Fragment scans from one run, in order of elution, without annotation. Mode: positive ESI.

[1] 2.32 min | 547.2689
59.063 / 143, 146.982 / 47, 184.077 / 7, 232.984 / 21, 250.992 / 8,
341.304 / 24, 342.306 / 67, 427.008 / 21, 433.337 / 10, 443.321 / 13,
445.028 / 9, 487.037 / 14, 487.283 / 20, 487.313 / 22, 488.282 / 167,
489.224 / 43, 529.425 / 25, 530.394 / 7, 547.266 / 1000

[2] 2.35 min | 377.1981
98.982 / 53, 152.985 / 40, 195.038 / 34, 214.959 / 47, 256.966 / 359,
274.987 / 53, 295.170 / 28, 295.193 / 322, 313.204 / 119, 317.189 / 91,
321.169 / 29, 335.191 / 39, 377.200 / 1000

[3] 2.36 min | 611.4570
277.212 / 48, 279.231 / 112, 280.233 / 91, 295.195 / 1000, 313.205 / 212,
313.234 / 66, 355.224 / 128, 404.352 / 45, 540.465 / 46, 551.432 / 835,
558.453 / 183, 558.474 / 52, 569.452 / 138, 576.469 / 586, 594.483 / 401,
611.460 / 145

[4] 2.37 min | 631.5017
59.063 / 156, 146.981 / 14, 171.101 / 15, 195.035 / 30, 217.018 / 12,
253.074 / 12, 253.095 / 65, 314.989 / 83, 353.195 / 22, 353.212 / 29,
437.194 / 33, 487.267 / 214, 511.190 / 44, 511.212 / 22, 546.334 / 18,
546.357 / 229, 571.220 / 60, 571.260 / 28, 573.420 / 157, 591.420 / 38,
613.416 / 29, 613.496 / 39, 614.459 / 29, 617.460 / 88, 617.486 / 15,
631.506 / 1000

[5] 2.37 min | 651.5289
59.063 / 138, 184.076 / 362, 185.075 / 82, 195.044 / 17, 291.034 / 15,
323.219 / 19, 457.331 / 34, 489.214 / 26, 531.253 / 16, 547.277 / 25,
591.404 / 35, 593.441 / 22, 593.467 / 26, 607.388 / 35, 615.450 / 29,
616.513 / 18, 651.530 / 1000

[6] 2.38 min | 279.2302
77.040 / 47, 98.976 / 547, 149.024 / 1000, 158.997 / 422, 159.032 / 134,
171.033 / 52, 173.053 / 114, 177.011 / 51, 201.047 / 810, 205.089 / 99,
219.020 / 69, 219.056 / 52, 243.213 / 48, 279.232 / 185

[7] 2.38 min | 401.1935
59.064 / 15, 141.049 / 21, 161.090 / 7, 289.067 / 82, 329.244 / 13,
341.087 / 46, 343.289 / 5, 383.347 / 11, 401.190 / 1000

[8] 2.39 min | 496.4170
89.062 / 80, 104.107 / 251, 124.998 / 74, 133.087 / 128, 177.110 / 61,
184.072 / 1000, 217.012 / 102, 238.998 / 233, 240.006 / 82, 258.109 / 58,
283.175 / 562, 313.278 / 47, 443.351 / 152, 454.258 / 42, 460.388 / 42,
461.364 / 42, 478.326 / 402, 479.373 / 58, 479.390 / 58, 496.416 / 827

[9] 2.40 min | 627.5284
59.062 / 97, 59.084 / 10, 133.102 / 15, 433.373 / 20, 467.375 / 28,
546.352 / 92, 564.385 / 8, 569.405 / 23, 574.460 / 16, 586.357 / 40,
592.502 / 8, 609.412 / 32, 609.466 / 40, 610.462 / 57, 627.529 / 1000

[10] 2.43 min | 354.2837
59.052 / 122, 60.073 / 27, 101.098 / 46, 103.074 / 363, 119.069 / 38,
146.875 / 87, 148.883 / 77, 175.130 / 318, 232.991 / 114, 233.985 / 125,
273.259 / 57, 293.002 / 30, 294.013 / 156, 295.193 / 604, 296.210 / 134,
301.215 / 45, 313.191 / 46, 313.210 / 61, 319.286 / 62, 354.284 / 1000

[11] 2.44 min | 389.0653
116.968 / 273, 134.978 / 40, 195.036 / 1000, 371.054 / 176, 389.068 / 65

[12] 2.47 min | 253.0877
59.063 / 382, 116.968 / 685, 134.979 / 59, 195.037 / 1000, 253.091 / 92

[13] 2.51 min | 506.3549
86.098 / 10, 124.998 / 11, 147.022 / 26, 163.016 / 14, 175.011 / 10,
181.027 / 13, 279.113 / 15, 321.027 / 93, 335.173 / 14, 377.094 / 248,
433.155 / 224, 447.283 / 49, 488.391 / 20, 489.217 / 234, 506.360 / 1000

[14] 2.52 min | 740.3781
487.280 / 211, 546.351 / 1000, 740.382 / 109

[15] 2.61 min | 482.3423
283.176 / 47, 310.311 / 94, 341.305 / 1000, 421.271 / 66, 464.314 / 316

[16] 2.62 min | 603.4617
321.211 / 1000, 339.218 / 173, 543.232 / 41, 603.466 / 949

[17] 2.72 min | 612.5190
263.238 / 46, 279.230 / 641, 281.247 / 56, 297.242 / 132, 315.256 / 165,
317.269 / 46, 375.360 / 47, 391.357 / 103, 405.371 / 219, 435.346 / 152,
541.454 / 48, 559.471 / 388, 577.480 / 1000, 595.490 / 570, 612.519 / 208

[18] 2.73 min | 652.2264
59.064 / 847, 184.064 / 299, 184.078 / 449, 185.078 / 180, 309.276 / 465,
322.209 / 119, 579.253 / 796, 617.438 / 329, 635.280 / 1000, 652.226 / 676

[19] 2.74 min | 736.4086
83.086 / 11, 100.113 / 107, 637.309 / 12, 736.407 / 1000

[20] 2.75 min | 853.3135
217.018 / 289, 659.285 / 644, 735.270 / 44, 793.270 / 37, 853.315 / 1000

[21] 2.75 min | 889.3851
59.064 / 65, 195.036 / 267, 253.089 / 1000, 695.358 / 317, 889.384 / 242

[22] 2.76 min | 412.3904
59.063 / 665, 100.110 / 34, 217.023 / 109, 218.021 / 134, 232.983 / 142,
293.007 / 146, 293.228 / 28, 352.042 / 54, 377.348 / 84, 395.346 / 53,
412.390 / 1000

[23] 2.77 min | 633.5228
59.063 / 156, 195.040 / 7, 241.076 / 7, 299.139 / 9, 353.202 / 26,
355.219 / 34, 355.242 / 8, 373.228 / 22, 461.350 / 8, 573.379 / 6,
615.443 / 36, 616.506 / 7, 631.420 / 20, 631.483 / 20, 633.516 / 1000

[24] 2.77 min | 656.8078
525.176 / 50, 526.184 / 42, 527.184 / 98, 581.244 / 220, 582.246 / 105,
583.247 / 453, 584.254 / 61, 637.303 / 599, 638.302 / 51, 639.311 / 1000,
640.314 / 177, 654.328 / 60, 656.810 / 113

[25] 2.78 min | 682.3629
337.026 / 15, 525.189 / 48, 581.237 / 121, 619.438 / 16, 622.307 / 14,
637.303 / 238, 682.362 / 1000

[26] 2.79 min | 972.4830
581.240 / 162, 637.305 / 1000, 654.328 / 267, 972.484 / 178

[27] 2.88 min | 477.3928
59.063 / 154, 133.094 / 23, 189.162 / 23, 195.038 / 90, 217.204 / 20,
223.169 / 18, 225.190 / 30, 283.217 / 28, 315.235 / 32, 365.179 / 34,
417.084 / 27, 417.154 / 34, 417.173 / 27, 417.366 / 80, 421.239 / 18,
423.371 / 18, 431.379 / 46, 435.169 / 63, 441.362 / 120, 441.391 / 75,
442.312 / 49, 459.173 / 19, 459.377 / 139, 459.404 / 29, 460.274 / 22,
460.299 / 19, 460.365 / 46, 477.391 / 1000

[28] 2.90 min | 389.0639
116.968 / 288, 134.979 / 46, 195.036 / 1000, 371.055 / 204, 389.065 / 67

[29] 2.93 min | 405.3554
59.064 / 358, 85.109 / 344, 195.047 / 651, 251.046 / 591, 307.260 / 164,
319.285 / 1000

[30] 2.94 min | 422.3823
89.061 / 78, 133.088 / 44, 151.095 / 139, 319.285 / 1000, 321.208 / 64,
405.354 / 300, 422.382 / 250

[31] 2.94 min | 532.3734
119.106 / 26, 472.193 / 52, 473.301 / 500, 532.369 / 1000

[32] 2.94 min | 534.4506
81.071 / 79, 104.106 / 120, 195.033 / 123, 237.187 / 271, 279.235 / 220,
433.153 / 61, 475.320 / 192, 498.444 / 393, 517.426 / 1000

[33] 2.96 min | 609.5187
59.063 / 214, 105.108 / 17, 184.083 / 88, 195.038 / 45, 279.232 / 54,
355.074 / 122, 385.318 / 127, 415.213 / 165, 466.328 / 157, 471.380 / 105,
547.378 / 76, 556.427 / 267, 573.461 / 155, 574.451 / 232, 574.490 / 116,
592.366 / 118, 592.474 / 216, 592.516 / 79, 609.522 / 1000

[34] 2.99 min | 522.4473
175.152 / 45, 184.069 / 103, 184.080 / 53, 243.216 / 63, 251.200 / 85,
421.342 / 40, 469.403 / 669, 487.417 / 318, 504.349 / 146, 504.415 / 69,
505.023 / 44, 505.423 / 1000, 522.447 / 376

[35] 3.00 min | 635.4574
59.063 / 87, 337.199 / 43, 353.206 / 15, 355.217 / 176, 373.210 / 11,
373.228 / 57, 617.454 / 14, 633.388 / 11, 633.471 / 23, 635.457 / 1000

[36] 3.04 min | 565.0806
195.036 / 275, 329.005 / 189, 371.056 / 1000, 529.899 / 57, 565.079 / 75

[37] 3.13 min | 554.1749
207.032 / 106, 223.064 / 271, 267.000 / 233, 281.051 / 280, 297.085 / 63,
341.018 / 45, 355.069 / 754, 371.102 / 1000, 429.083 / 43, 519.142 / 72,
537.159 / 43, 554.177 / 186

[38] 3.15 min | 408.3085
81.017 / 60, 81.025 / 49, 133.091 / 46, 149.022 / 259, 149.034 / 102,
150.086 / 68, 164.106 / 61, 167.034 / 51, 178.120 / 162, 192.133 / 50,
195.127 / 175, 206.151 / 91, 220.171 / 53, 221.176 / 800, 222.182 / 95,
225.058 / 48, 250.178 / 1000, 266.173 / 265, 362.298 / 240, 362.322 / 61,
391.274 / 71, 391.287 / 47, 391.295 / 79, 391.347 / 217, 406.290 / 420

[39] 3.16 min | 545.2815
165.031 / 45, 183.044 / 96, 229.004 / 402, 379.107 / 187, 435.167 / 1000,
545.277 / 378

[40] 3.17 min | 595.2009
59.062 / 69, 279.232 / 152, 293.250 / 47, 315.246 / 113, 448.349 / 58,
450.362 / 58, 488.055 / 60, 524.452 / 104, 542.461 / 270, 559.475 / 205,
560.468 / 1000, 577.483 / 219, 578.454 / 66, 578.480 / 398

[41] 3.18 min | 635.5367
59.064 / 131, 237.077 / 8, 250.181 / 9, 353.198 / 18, 355.215 / 198,
373.231 / 71, 441.334 / 9, 489.325 / 9, 577.393 / 13, 617.439 / 23,
618.446 / 27, 618.480 / 14, 633.458 / 17, 635.531 / 1000

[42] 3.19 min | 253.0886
59.063 / 399, 116.968 / 607, 134.979 / 69, 195.037 / 1000, 253.089 / 105

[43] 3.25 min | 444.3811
59.063 / 193, 100.113 / 176, 309.205 / 179, 310.215 / 522, 323.227 / 296,
324.227 / 1000, 328.223 / 144, 341.235 / 87, 342.237 / 180, 381.372 / 57,
383.247 / 73, 384.247 / 312, 384.280 / 48, 427.291 / 49, 444.379 / 417

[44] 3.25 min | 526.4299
89.059 / 59, 133.086 / 114, 177.112 / 60, 186.078 / 22, 327.202 / 408,
327.223 / 60, 391.214 / 24, 392.210 / 71, 405.219 / 56, 406.225 / 48,
406.245 / 59, 446.229 / 33, 466.248 / 399, 490.426 / 35, 491.366 / 35,
508.362 / 27, 509.398 / 174, 526.425 / 1000

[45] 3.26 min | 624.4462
165.090 / 450, 431.387 / 1000, 607.421 / 132, 624.440 / 742

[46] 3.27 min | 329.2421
59.065 / 11, 98.985 / 27, 116.971 / 7, 195.041 / 9, 311.317 / 11,
329.242 / 1000

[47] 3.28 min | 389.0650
116.968 / 293, 134.978 / 44, 195.036 / 1000, 329.245 / 69, 371.052 / 188,
389.064 / 58

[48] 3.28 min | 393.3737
57.075 / 55, 59.064 / 66, 71.086 / 61, 149.022 / 433, 195.035 / 73,
217.022 / 174, 292.199 / 53, 302.189 / 72, 352.310 / 571, 352.333 / 59,
375.355 / 202, 376.261 / 1000, 393.372 / 176

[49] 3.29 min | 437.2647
59.062 / 1000, 195.032 / 237, 256.959 / 218, 396.285 / 474, 402.343 / 477,
420.349 / 139, 437.259 / 909

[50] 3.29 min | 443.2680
309.211 / 434, 323.225 / 1000, 327.222 / 61, 341.235 / 206, 383.248 / 316,
443.268 / 497

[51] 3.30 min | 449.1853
59.066 / 38, 104.992 / 69, 117.010 / 113, 129.009 / 24, 147.020 / 131,
149.035 / 52, 197.062 / 30, 210.992 / 62, 213.007 / 52, 243.018 / 309,
315.210 / 38, 315.228 / 76, 330.930 / 90, 356.069 / 27, 361.112 / 101,
367.285 / 581, 389.250 / 91, 389.264 / 290, 393.075 / 56, 417.167 / 65,
449.184 / 1000

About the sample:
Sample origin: Homo sapiens
Clinical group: healthy control
Method: positive mode QTOF
Material: fasted plasma
Title: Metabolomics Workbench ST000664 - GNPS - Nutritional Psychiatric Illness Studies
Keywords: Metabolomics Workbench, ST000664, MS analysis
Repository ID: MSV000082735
